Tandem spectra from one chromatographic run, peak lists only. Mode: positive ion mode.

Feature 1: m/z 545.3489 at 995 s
104.107: 236
128.954: 203
164.925: 144
184.073: 999
185.077: 194
189.919: 73
197.100: 76
266.185: 91
284.247: 78
346.196: 77
485.510: 81

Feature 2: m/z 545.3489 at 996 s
184.101: 173
185.162: 97
305.308: 64
318.290: 74
339.087: 82
356.292: 79
384.320: 132
420.728: 95
427.234: 62
441.299: 110
471.351: 78
485.195: 999
486.088: 131
487.339: 92
489.300: 115
499.394: 219
500.333: 233
502.112: 64
518.423: 113
526.331: 304
527.339: 641
528.289: 182

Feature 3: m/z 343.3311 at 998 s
213.133: 111
214.130: 106
243.183: 41
280.283: 79
298.218: 999
313.215: 42
315.374: 394
325.189: 123

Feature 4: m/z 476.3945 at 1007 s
198.950: 55
340.214: 51
413.263: 999
420.237: 84
431.314: 828
431.932: 45
458.479: 100
459.265: 170

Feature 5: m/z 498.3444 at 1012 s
104.107: 57
184.073: 999
185.077: 413
186.077: 323

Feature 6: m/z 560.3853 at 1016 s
345.272: 42
425.210: 51
470.398: 41
477.019: 44
479.259: 55
484.278: 42
486.381: 61
497.268: 496
499.201: 44
500.405: 103
502.360: 80
504.342: 65
515.287: 250
517.276: 120
525.473: 111
541.629: 46
542.286: 196
543.285: 999
544.074: 63

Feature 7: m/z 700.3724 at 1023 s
128.954: 77
146.981: 458
153.114: 40
181.026: 152
184.072: 191
259.842: 48
283.109: 142
313.119: 373
313.273: 317
369.182: 430
459.245: 245
487.128: 140
518.307: 48
537.133: 41
541.201: 42
543.189: 999
599.251: 505

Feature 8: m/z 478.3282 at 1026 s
296.280: 20
335.253: 9
337.242: 25
364.382: 11
405.097: 12
415.190: 44
419.306: 223
420.305: 65
421.085: 15
432.315: 9
433.240: 129
435.172: 9
460.268: 177
461.304: 48
478.325: 999

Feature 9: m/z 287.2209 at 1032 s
177.079: 999
185.082: 62
187.048: 65
213.184: 55
214.941: 60
227.149: 70
241.306: 79
242.110: 58
255.204: 59
256.252: 93
269.191: 319

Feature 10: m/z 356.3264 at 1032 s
94.084: 204
119.077: 163
128.954: 384
201.046: 419
202.050: 372
226.809: 205
247.133: 186
262.884: 182
285.008: 421
286.010: 999
287.006: 626
340.263: 844

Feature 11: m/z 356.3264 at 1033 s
142.904: 77
175.106: 70
201.166: 139
217.161: 91
249.176: 226
254.175: 112
255.130: 142
256.161: 459
258.169: 98
263.253: 64
267.055: 66
274.174: 193
293.337: 94
294.261: 72
296.216: 396
300.185: 106
310.261: 344
311.199: 999
320.387: 376
324.306: 99
338.193: 775
339.377: 473

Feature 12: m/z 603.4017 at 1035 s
95.085: 43
146.982: 435
313.273: 196
459.247: 999
518.321: 690

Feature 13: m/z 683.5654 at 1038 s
172.139: 179
198.078: 251
202.122: 177
212.174: 130
228.123: 202
230.172: 317
256.213: 325
269.074: 219
277.207: 163
280.296: 698
282.224: 148
294.236: 733
296.257: 345
354.333: 619
355.312: 135
386.364: 227
585.584: 131
589.391: 175
598.139: 171
607.448: 735
625.414: 999
665.502: 363

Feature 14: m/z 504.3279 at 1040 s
363.254: 999
486.339: 123
487.268: 519

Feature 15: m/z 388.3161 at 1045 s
309.237: 42
325.117: 167
342.363: 62
343.246: 999
370.289: 186
371.184: 130

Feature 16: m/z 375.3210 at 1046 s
93.105: 95
107.091: 145
109.090: 60
111.118: 85
116.999: 72
124.960: 201
135.071: 400
142.094: 157
153.037: 141
155.018: 196
170.066: 172
171.121: 52
172.064: 497
173.144: 54
188.012: 999
216.080: 161
217.234: 139
261.206: 41
319.157: 468
357.261: 88

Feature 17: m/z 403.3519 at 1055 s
118.122: 43
119.086: 87
128.954: 71
162.935: 42
283.262: 326
284.266: 999
370.971: 46

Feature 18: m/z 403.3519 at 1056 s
210.930: 42
226.269: 49
229.176: 46
261.108: 62
277.060: 69
283.240: 111
284.238: 999
318.980: 61
327.895: 49
329.096: 800
331.199: 62
340.251: 167
345.199: 88
357.284: 100
358.289: 874
359.357: 44
360.663: 74
361.265: 70
367.315: 98
368.029: 51
385.284: 548
386.361: 122

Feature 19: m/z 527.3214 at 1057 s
191.052: 372
386.253: 204
398.089: 501
454.169: 473
469.446: 70
509.334: 190
510.277: 999

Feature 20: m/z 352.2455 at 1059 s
111.117: 93
115.056: 89
125.041: 69
151.047: 123
165.100: 273
193.110: 274
194.073: 459
204.018: 98
210.052: 439
219.143: 83
240.096: 136
255.143: 144
263.241: 91
282.239: 123
295.156: 76
307.277: 185
310.360: 164
317.306: 150
320.228: 70
334.312: 999
335.208: 765
350.324: 453

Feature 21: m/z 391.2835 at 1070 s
123.106: 41
149.041: 398
166.994: 41
189.223: 96
195.120: 55
233.164: 81
249.099: 104
255.303: 148
279.179: 289
281.265: 45
309.208: 52
326.988: 115
330.818: 54
333.268: 64
335.307: 205
346.214: 120
355.322: 77
363.448: 78
373.219: 999
374.211: 119

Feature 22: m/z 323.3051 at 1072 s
121.092: 52
131.126: 41
167.114: 93
184.128: 71
195.006: 49
205.014: 42
212.037: 271
245.282: 97
250.256: 80
265.254: 72
268.144: 999
278.133: 114
289.221: 48
306.220: 458
307.255: 731

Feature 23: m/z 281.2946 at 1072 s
137.118: 57
139.161: 64
147.002: 96
161.087: 71
163.957: 72
169.105: 66
171.170: 141
183.020: 99
184.117: 43
218.107: 49
235.179: 386
236.233: 52
245.280: 389
246.248: 854
263.249: 664
264.232: 999

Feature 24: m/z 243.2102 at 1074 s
105.085: 91
107.104: 58
109.017: 108
117.146: 63
119.088: 90
121.071: 272
123.127: 67
130.994: 253
133.100: 84
135.052: 241
145.143: 513
147.086: 325
149.122: 50
159.072: 429
161.062: 406
165.202: 51
173.055: 914
175.122: 173
187.153: 999
201.180: 451
215.209: 309
216.091: 60

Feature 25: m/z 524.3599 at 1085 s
184.073: 999
185.077: 338
186.077: 246

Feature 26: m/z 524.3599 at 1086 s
183.969: 752
184.978: 292
185.970: 218
504.385: 45
506.309: 999

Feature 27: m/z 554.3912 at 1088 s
413.307: 999
496.365: 508
509.347: 82
536.293: 105

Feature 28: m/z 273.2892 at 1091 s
105.069: 290
145.876: 219
196.111: 893
207.879: 194
227.144: 216
255.174: 999
255.209: 395

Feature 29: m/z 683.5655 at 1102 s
172.167: 230
198.140: 466
210.113: 171
212.177: 146
228.092: 192
256.169: 300
269.203: 168
276.312: 177
280.232: 581
282.166: 126
292.117: 124
294.172: 959
296.187: 323
354.194: 392
386.353: 287
498.371: 296
580.211: 149
598.275: 117
607.502: 443
625.467: 999
633.464: 420
665.484: 212

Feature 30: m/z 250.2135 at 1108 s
132.890: 65
137.042: 79
151.144: 54
152.080: 68
164.866: 44
180.086: 73
189.985: 51
204.246: 207
205.140: 166
206.020: 91
232.140: 999

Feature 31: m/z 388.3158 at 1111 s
163.033: 351
247.246: 70
250.178: 66
265.119: 105
267.150: 71
269.199: 85
274.337: 66
279.255: 57
283.197: 140
301.321: 61
307.014: 150
309.174: 65
311.245: 130
325.188: 369
328.108: 64
330.006: 125
331.258: 84
332.246: 168
343.191: 760
344.205: 132
370.445: 716
371.184: 999

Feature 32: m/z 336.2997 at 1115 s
149.000: 96
150.176: 90
166.087: 78
171.140: 161
224.098: 116
234.083: 83
235.293: 125
245.179: 71
249.116: 86
253.201: 73
258.283: 284
271.270: 113
273.079: 95
280.058: 181
289.241: 87
290.130: 180
291.205: 253
301.241: 137
302.219: 90
308.160: 213
318.207: 898
319.277: 999

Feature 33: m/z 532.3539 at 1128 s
319.109: 152
375.171: 999
431.234: 239

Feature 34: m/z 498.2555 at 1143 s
167.979: 299
184.073: 63
437.203: 999
455.213: 44
498.255: 591

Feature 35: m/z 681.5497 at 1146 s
256.048: 67
292.228: 214
294.180: 57
310.178: 76
344.248: 60
583.563: 46
605.415: 58
622.444: 65
623.473: 999
663.428: 115
672.359: 72
672.978: 52

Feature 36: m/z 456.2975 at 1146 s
116.966: 56
121.064: 64
127.016: 63
143.124: 61
166.190: 54
184.072: 147
188.853: 64
311.799: 72
313.275: 213
314.278: 198
315.279: 999
334.930: 65
335.313: 70
382.818: 59

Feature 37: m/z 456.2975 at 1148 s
271.169: 215
313.132: 51
314.370: 63
315.329: 180
393.314: 116
397.356: 68
410.316: 44
411.373: 733
436.354: 62
438.266: 999
439.298: 47

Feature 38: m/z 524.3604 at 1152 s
184.006: 179
185.008: 64
186.016: 43
463.212: 126
504.397: 41
506.361: 999

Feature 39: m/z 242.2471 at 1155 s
159.190: 400
164.939: 146
178.099: 317
197.247: 966
199.237: 222
206.198: 239
224.140: 999
225.250: 681

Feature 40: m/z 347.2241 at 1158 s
170.021: 116
205.999: 347
264.085: 472
330.186: 999

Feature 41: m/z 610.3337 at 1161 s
149.045: 159
154.049: 44
159.065: 102
184.073: 295
221.084: 230
239.095: 105
281.051: 131
285.009: 270
299.061: 164
341.305: 86
355.070: 833
400.985: 89
415.036: 60
418.995: 66
425.326: 999
472.369: 46

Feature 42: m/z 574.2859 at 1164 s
104.107: 17
124.937: 15
167.979: 255
184.073: 46
185.990: 124
377.242: 19
433.293: 40
513.235: 191
514.236: 10
531.244: 80
574.287: 999

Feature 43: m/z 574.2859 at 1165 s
167.906: 71
364.325: 41
389.423: 40
433.398: 60
451.363: 78
489.238: 42
511.493: 69
513.252: 999
514.307: 282
529.470: 209
531.340: 320
555.251: 118
556.379: 349
557.421: 169

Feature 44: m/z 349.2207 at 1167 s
170.073: 106
206.009: 53
208.040: 315
265.162: 50
266.108: 474
331.211: 140
332.168: 999
349.222: 303

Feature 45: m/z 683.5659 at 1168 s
172.041: 191
193.085: 111
198.033: 145
210.137: 162
211.125: 103
228.075: 159
241.934: 74
256.133: 83
280.169: 325
286.080: 120
292.275: 167
294.171: 616
296.215: 221
354.346: 120
369.211: 76
386.292: 89
585.164: 121
607.481: 141
624.794: 159
625.479: 999
665.466: 233
674.464: 78

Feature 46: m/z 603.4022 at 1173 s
247.280: 226
265.223: 400
273.192: 149
339.028: 211
353.031: 166
431.377: 259
462.230: 999
472.667: 240
503.385: 298
518.353: 344
529.463: 149
532.571: 298
540.329: 149
542.227: 261
544.396: 203
545.321: 397
550.563: 201
559.424: 246
560.286: 169
585.475: 667
586.355: 220
593.637: 251

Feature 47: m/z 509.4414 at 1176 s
106.854: 77
110.944: 74
115.992: 56
155.010: 999
156.015: 75
171.000: 61
171.138: 113
172.141: 87
184.073: 191
190.065: 66
223.052: 178
298.031: 70
321.029: 343
328.151: 105
368.285: 98
370.891: 59
389.306: 108
453.215: 128
455.931: 73
482.190: 64

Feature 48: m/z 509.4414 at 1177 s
230.114: 999
338.400: 74
421.310: 60
422.282: 302
433.439: 103
451.433: 109
453.070: 109
491.308: 148

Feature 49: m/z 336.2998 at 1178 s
139.123: 84
179.218: 56
196.157: 169
198.127: 106
201.255: 56
212.205: 62
221.919: 96
226.202: 89
235.196: 103
240.242: 82
250.995: 117
260.824: 108
263.109: 60
273.169: 68
290.175: 117
291.239: 50
293.188: 54
294.301: 91
295.219: 105
301.293: 406
318.354: 381
319.327: 999

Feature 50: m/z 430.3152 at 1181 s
94.955: 57
98.984: 744
109.065: 155
116.006: 64
137.060: 112
143.146: 47
149.045: 119
157.966: 60
169.875: 56
181.049: 999
199.059: 173
208.953: 230
209.955: 78
231.064: 72
255.122: 413
311.185: 206
311.295: 144
341.017: 130
342.018: 246
345.129: 55
359.029: 127
360.028: 449

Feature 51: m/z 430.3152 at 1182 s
208.827: 106
311.131: 467
318.944: 316
319.988: 113
320.924: 705
342.017: 49
385.171: 999
412.324: 63

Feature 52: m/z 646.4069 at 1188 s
183.962: 999
478.378: 48
587.290: 159
628.421: 75

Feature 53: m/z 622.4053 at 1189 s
184.053: 999
273.192: 74
306.110: 80
356.185: 61
371.909: 75
384.197: 95
456.323: 142
466.662: 73
481.264: 67
496.449: 550
498.355: 239
499.595: 105
524.508: 50
542.595: 58
561.354: 81
587.066: 96
592.164: 78
604.484: 368
605.378: 116
613.462: 73

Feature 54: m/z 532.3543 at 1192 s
431.184: 190
487.248: 999
514.294: 155

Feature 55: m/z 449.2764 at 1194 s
221.192: 31
242.951: 113
289.259: 31
290.142: 32
299.298: 33
313.254: 43
341.243: 78
361.177: 60
386.132: 32
390.115: 81
391.169: 83
392.210: 80
393.112: 322
403.365: 40
404.276: 190
405.176: 62
417.302: 58
421.754: 58
431.342: 375
432.276: 182
440.368: 37
449.281: 999

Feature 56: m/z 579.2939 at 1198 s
266.276: 91
270.269: 68
329.106: 143
342.295: 68
425.345: 130
426.184: 84
437.280: 157
438.303: 999
449.524: 79
465.048: 313
475.580: 75
480.386: 65
481.359: 69
515.557: 70
516.394: 138
519.358: 200
521.125: 364
523.255: 378
534.387: 207
560.598: 159
561.359: 797
562.299: 100

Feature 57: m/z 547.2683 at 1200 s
220.941: 236
483.434: 44
487.172: 48
490.103: 73
491.244: 999
501.471: 65
502.410: 48
528.451: 56
529.413: 229
530.502: 86

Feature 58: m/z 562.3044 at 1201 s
236.015: 124
313.354: 322
340.303: 134
341.235: 151
364.345: 105
366.311: 162
390.375: 227
421.339: 282
433.234: 521
460.004: 172
463.323: 114
464.478: 108
477.070: 287
498.694: 181
499.522: 190
502.396: 162
503.391: 300
504.328: 855
506.250: 770
517.474: 212
544.150: 999
545.142: 121

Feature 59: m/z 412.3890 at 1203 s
101.024: 84
127.101: 67
151.111: 186
185.068: 76
204.858: 283
230.235: 97
237.045: 120
271.133: 85
285.230: 82
301.246: 999
303.278: 68
322.117: 109
323.293: 75
341.189: 139
355.072: 208
363.306: 201
368.402: 73
369.173: 175
370.239: 246
385.284: 135
394.221: 381
395.438: 320

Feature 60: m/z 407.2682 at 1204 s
150.981: 110
197.012: 62
203.091: 131
255.242: 132
265.240: 166
266.182: 66
281.310: 70
282.050: 92
309.383: 223
389.376: 999
390.402: 357
391.209: 280

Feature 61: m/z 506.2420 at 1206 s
164.921: 87
198.820: 557
249.844: 391
264.213: 263
276.904: 196
283.106: 156
355.385: 109
447.342: 261
449.928: 194
470.081: 208
473.397: 91
488.298: 999

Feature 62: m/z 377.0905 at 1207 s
320.970: 999

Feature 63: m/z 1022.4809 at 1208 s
533.531: 187
581.258: 167
655.753: 246
661.121: 164
718.457: 291
758.268: 259
771.164: 324
902.527: 666
917.551: 574
934.816: 199
935.589: 999
937.165: 494
938.082: 220
943.059: 166
946.190: 207
946.938: 381
964.075: 537
968.855: 172
987.561: 167
1004.481: 626
1005.867: 240
1006.802: 160

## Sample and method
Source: Mus musculus
Acquired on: LTQ Orbitrap Velos
Preparation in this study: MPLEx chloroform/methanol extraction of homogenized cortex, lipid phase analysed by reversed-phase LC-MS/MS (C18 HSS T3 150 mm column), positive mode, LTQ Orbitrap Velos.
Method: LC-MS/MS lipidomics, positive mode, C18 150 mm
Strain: C57BL/6J
Time: 1 days
Extract: MPLEx chloroform/methanol, lipid phase
Material: brain cortex
Treatment: wild-type West Nile virus
Title: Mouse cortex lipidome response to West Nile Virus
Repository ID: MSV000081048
